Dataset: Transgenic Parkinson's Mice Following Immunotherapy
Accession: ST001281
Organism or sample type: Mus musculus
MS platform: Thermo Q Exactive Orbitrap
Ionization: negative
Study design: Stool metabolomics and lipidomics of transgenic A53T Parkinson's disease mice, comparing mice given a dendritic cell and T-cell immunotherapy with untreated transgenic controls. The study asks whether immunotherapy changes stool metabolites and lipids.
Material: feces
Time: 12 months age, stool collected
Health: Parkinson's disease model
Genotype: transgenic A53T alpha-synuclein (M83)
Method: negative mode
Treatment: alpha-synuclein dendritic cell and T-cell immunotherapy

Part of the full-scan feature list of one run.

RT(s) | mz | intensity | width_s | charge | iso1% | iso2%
425 | 805.817 | 1.4e4 | 4 | - | - | -
426 | 521.010 | 1.6e4 | 3 | - | - | -
426 | 1602.695 | 1.8e4 | 27 | - | - | -
426 | 798.817 | 1.7e4 | 28 | - | - | -
427 | 248.922 | 4.7e4 | 6 | - | - | -
427 | 521.042 | 1.5e4 | 3 | - | - | -
427 | 760.028 | 1.5e4 | 8 | - | - | -
427 | 659.893 | 1.5e4 | 6 | - | - | -
427 | 248.995 | 4.4e4 | 5 | - | - | -
427 | 384.860 | 3.5e4 | 3 | - | - | -
427 | 521.018 | 2.9e4 | 2 | - | - | -
427 | 384.826 | 1.7e4 | 5 | - | - | -
427 | 808.997 | 1.6e4 | 5 | - | - | -
427 | 226.945 | 1.5e4 | 5 | - | - | -
428 | 717.533 | 1.9e4 | 4 | - | - | -
428 | 669.063 | 1.7e4 | 18 | - | - | -
428 | 734.988 | 1.7e4 | 11 | - | - | -
428 | 779.030 | 1.7e4 | 43 | - | - | -
428 | 821.017 | 1.6e4 | 6 | - | - | -
428 | 773.100 | 1.4e4 | 2 | - | - | -
428 | 789.052 | 5.4e4 | 20 | 1 | 28 | 67
428 | 737.081 | 5.1e4 | 22 | 1 | 31 | -
428 | 823.013 | 2.4e4 | 44 | - | - | -
428 | 248.905 | 1.9e4 | 4 | - | - | -
428 | 771.044 | 1.9e4 | 14 | - | - | -
428 | 796.979 | 1.5e4 | 3 | - | - | -
429 | 681.080 | 5.6e4 | 14 | 1 | 25 | 31
429 | 660.141 | 5.3e4 | 13 | - | - | -
429 | 647.119 | 3.9e4 | 13 | - | - | -
429 | 773.040 | 3.3e4 | 68 | - | - | -
429 | 704.124 | 3.0e4 | 14 | - | - | -
429 | 803.068 | 2.9e4 | 31 | - | - | -
429 | 711.108 | 2.8e4 | 17 | - | - | -
429 | 754.098 | 2.7e4 | 29 | - | - | -
429 | 759.083 | 2.4e4 | 33 | - | - | -
429 | 793.045 | 1.9e4 | 30 | - | - | -
429 | 703.024 | 1.8e4 | 6 | - | - | -
429 | 668.067 | 1.5e4 | 8 | - | - | -
429 | 638.040 | 1.5e4 | 3 | - | - | -
429 | 787.055 | 4.2e4 | 21 | 1 | 35 | -
429 | 656.147 | 3.9e4 | 11 | - | - | -
429 | 745.070 | 2.5e4 | 20 | - | - | -
429 | 825.010 | 1.7e4 | 35 | - | - | -
429 | 776.041 | 1.4e4 | 6 | - | - | -
430 | 695.033 | 4.6e4 | 10 | - | - | -
430 | 611.160 | 2.2e4 | 11 | - | - | -
430 | 597.144 | 1.6e4 | 5 | - | - | -
430 | 636.043 | 1.6e4 | 11 | - | - | -
430 | 723.065 | 6.2e4 | 16 | - | - | -
430 | 710.116 | 2.7e4 | 15 | - | - | -
430 | 757.026 | 2.4e4 | 13 | - | - | -
430 | 718.139 | 2.0e4 | 40 | - | - | -
430 | 785.059 | 1.9e4 | 15 | - | - | -
430 | 617.090 | 1.8e4 | 16 | - | - | -
430 | 663.131 | 1.8e4 | 14 | - | - | -
430 | 698.034 | 1.7e4 | 18 | - | - | -
430 | 728.994 | 1.7e4 | 6 | - | - | -
430 | 936.795 | 1.7e4 | 32 | - | - | -
430 | 712.049 | 1.5e4 | 17 | - | - | -
430 | 525.463 | 6.3e4 | 4 | 1 | 34 | -
430 | 573.140 | 6.2e4 | 6 | 1 | 27 | -
430 | 559.124 | 5.7e4 | 7 | - | - | -
430 | 565.115 | 4.0e4 | 6 | - | - | -
430 | 647.054 | 3.6e4 | 8 | - | - | -
430 | 709.047 | 3.6e4 | 11 | - | - | -
430 | 641.063 | 1.9e4 | 5 | - | - | -
430 | 605.008 | 1.8e4 | 6 | - | - | -
430 | 525.164 | 1.8e4 | 5 | - | - | -
431 | 601.172 | 6.0e4 | 7 | 1 | 34 | -
431 | 631.041 | 5.5e4 | 7 | 1 | 28 | 95
431 | 567.052 | 5.4e4 | 7 | 1 | 27 | 106
431 | 643.060 | 4.3e4 | 7 | - | - | -
431 | 579.131 | 4.1e4 | 7 | - | - | -
431 | 719.068 | 3.3e4 | 7 | - | - | -
431 | 615.091 | 3.1e4 | 11 | - | - | -
431 | 603.010 | 2.5e4 | 8 | - | - | -
431 | 531.094 | 2.5e4 | 6 | - | - | -
431 | 627.049 | 1.9e4 | 5 | - | - | -
431 | 491.360 | 1.7e4 | 6 | - | - | -
431 | 755.028 | 1.7e4 | 4 | - | - | -
431 | 379.268 | 1.4e4 | 5 | - | - | -
431 | 593.087 | 5.1e4 | 7 | - | - | -
431 | 629.044 | 5.0e4 | 7 | - | - | -
431 | 607.102 | 4.8e4 | 6 | - | - | -
431 | 721.066 | 4.3e4 | 7 | - | - | -
431 | 674.091 | 3.4e4 | 6 | - | - | -
431 | 654.147 | 3.4e4 | 6 | - | - | -
431 | 665.161 | 3.1e4 | 7 | - | - | -
431 | 248.917 | 2.7e4 | 6 | - | - | -
431 | 262.075 | 2.3e4 | 8 | - | - | -
431 | 615.188 | 1.9e4 | 6 | - | - | -
431 | 536.860 | 1.7e4 | 3 | - | - | -
431 | 818.795 | 1.7e4 | 6 | - | - | -
431 | 697.125 | 1.6e4 | 4 | - | - | -
431 | 672.835 | 1.6e4 | 3 | - | - | -
432 | 613.093 | 5.4e4 | 8 | - | - | -
432 | 649.149 | 4.7e4 | 7 | - | - | -
432 | 535.087 | 4.3e4 | 6 | - | - | -
432 | 655.080 | 4.2e4 | 6 | - | - | -
432 | 683.110 | 3.2e4 | 6 | - | - | -
432 | 658.079 | 2.8e4 | 6 | - | - | -
432 | 735.081 | 2.6e4 | 7 | - | - | -
432 | 339.233 | 2.5e4 | 7 | - | - | -
432 | 527.159 | 2.5e4 | 6 | - | - | -
432 | 606.170 | 2.5e4 | 7 | - | - | -
432 | 549.103 | 2.1e4 | 6 | - | - | -
432 | 724.069 | 2.0e4 | 15 | - | - | -
432 | 671.839 | 1.9e4 | 3 | - | - | -
432 | 679.019 | 1.9e4 | 4 | - | - | -
432 | 560.127 | 1.7e4 | 4 | - | - | -
432 | 535.864 | 1.4e4 | 3 | - | - | -
432 | 607.164 | 5.5e4 | 8 | 1 | 32 | 67
432 | 693.035 | 4.0e4 | 7 | - | - | -
432 | 691.038 | 3.3e4 | 8 | - | - | -
432 | 565.054 | 2.6e4 | 8 | - | - | -
432 | 543.174 | 2.3e4 | 6 | - | - | -
432 | 583.064 | 2.2e4 | 6 | - | - | -
432 | 557.190 | 2.2e4 | 4 | - | - | -
432 | 553.196 | 1.9e4 | 5 | - | - | -
432 | 667.002 | 1.9e4 | 12 | - | - | -
432 | 749.097 | 1.8e4 | 5 | - | - | -
432 | 665.003 | 1.8e4 | 6 | - | - | -
432 | 636.890 | 1.7e4 | 13 | - | - | -
432 | 529.158 | 1.6e4 | 3 | - | - | -
432 | 654.890 | 1.6e4 | 4 | - | - | -
433 | 533.090 | 5.2e4 | 6 | - | - | -
433 | 638.133 | 4.6e4 | 7 | - | - | -
433 | 701.120 | 4.5e4 | 7 | 1 | 31 | -
433 | 675.149 | 4.3e4 | 14 | - | - | -
433 | 541.176 | 3.4e4 | 6 | - | - | -
433 | 571.046 | 3.3e4 | 7 | - | - | -
433 | 562.126 | 3.1e4 | 7 | - | - | -
433 | 547.106 | 2.4e4 | 6 | - | - | -
433 | 594.150 | 2.2e4 | 6 | - | - | -
433 | 539.178 | 2.1e4 | 6 | - | - | -
433 | 581.067 | 2.0e4 | 5 | - | - | -
433 | 715.136 | 1.6e4 | 5 | - | - | -
433 | 403.322 | 6.1e4 | 4 | - | - | -
433 | 601.077 | 5.6e4 | 10 | - | - | -
433 | 645.057 | 5.0e4 | 7 | - | - | -
433 | 699.122 | 4.0e4 | 7 | - | - | -
433 | 707.050 | 3.5e4 | 7 | - | - | -
433 | 669.094 | 3.2e4 | 7 | - | - | -
433 | 619.182 | 2.9e4 | 6 | - | - | -
433 | 667.159 | 2.9e4 | 6 | - | - | -
433 | 705.052 | 2.8e4 | 6 | - | - | -
433 | 555.191 | 2.6e4 | 7 | - | - | -
433 | 601.012 | 2.4e4 | 6 | - | - | -
433 | 733.083 | 2.0e4 | 6 | - | - | -
433 | 614.096 | 1.9e4 | 4 | - | - | -
433 | 658.144 | 6.3e4 | 11 | - | - | -
433 | 623.180 | 3.6e4 | 9 | - | - | -
433 | 722.134 | 3.6e4 | 26 | - | - | -
433 | 617.185 | 3.5e4 | 7 | - | - | -
433 | 595.147 | 3.4e4 | 8 | - | - | -
433 | 946.204 | 2.6e4 | 4 | 1 | 74 | -
433 | 559.473 | 2.6e4 | 12 | - | - | -
433 | 698.034 | 1.8e4 | 17 | - | - | -
434 | 751.096 | 4.4e4 | 16 | 1 | 37 | -
434 | 877.217 | 2.6e4 | 4 | 1 | 76 | 63
434 | 945.203 | 2.6e4 | 4 | - | - | -
434 | 662.139 | 2.1e4 | 18 | - | - | -
434 | 625.178 | 2.1e4 | 25 | - | - | -
434 | 452.411 | 1.6e4 | 3 | - | - | -
434 | 723.128 | 6.3e4 | 27 | - | - | -
434 | 805.064 | 2.2e4 | 36 | - | - | -
434 | 765.112 | 2.2e4 | 32 | - | - | -
434 | 964.806 | 1.7e4 | 12 | - | - | -
434 | 605.071 | 1.5e4 | 10 | - | - | -
434 | 668.067 | 1.4e4 | 4 | - | - | -
435 | 717.136 | 5.9e4 | 27 | - | - | -
435 | 769.107 | 5.3e4 | 29 | - | - | -
435 | 771.104 | 3.6e4 | 31 | - | - | -
435 | 239.060 | 1.8e4 | 3 | - | - | -
435 | 248.993 | 1.7e4 | 5 | - | - | -
435 | 686.176 | 1.4e4 | 4 | - | - | -
435 | 762.025 | 1.4e4 | 8 | - | - | -
435 | 801.070 | 2.5e4 | 33 | - | - | -
435 | 638.040 | 1.4e4 | 5 | - | - | -
436 | 767.110 | 4.8e4 | 30 | 1 | 35 | -
436 | 637.324 | 2.3e4 | 7 | - | - | -
436 | 725.125 | 2.2e4 | 16 | - | - | -
436 | 744.075 | 2.0e4 | 57 | - | - | -
436 | 819.082 | 2.0e4 | 5 | - | - | -
436 | 793.046 | 1.9e4 | 10 | - | - | -
436 | 497.346 | 1.8e4 | 3 | - | - | -
436 | 738.084 | 1.6e4 | 5 | - | - | -
436 | 384.357 | 5.8e4 | 5 | - | - | -
436 | 520.800 | 2.8e4 | 11 | - | - | -
436 | 724.130 | 2.0e4 | 29 | - | - | -
436 | 683.078 | 1.7e4 | 5 | - | - | -
436 | 703.024 | 1.5e4 | 4 | - | - | -
436 | 714.048 | 1.5e4 | 7 | - | - | -
437 | 824.566 | 3.2e4 | 6 | 1 | 49 | -
437 | 940.622 | 2.0e4 | 4 | - | - | -
437 | 1298.826 | 1.4e4 | 4 | - | - | -
437 | 257.908 | 1.4e4 | 7 | - | - | -
438 | 248.999 | 4.7e4 | 13 | - | - | -
438 | 248.919 | 3.8e4 | 7 | - | - | -
438 | 385.009 | 3.6e4 | 9 | - | - | -
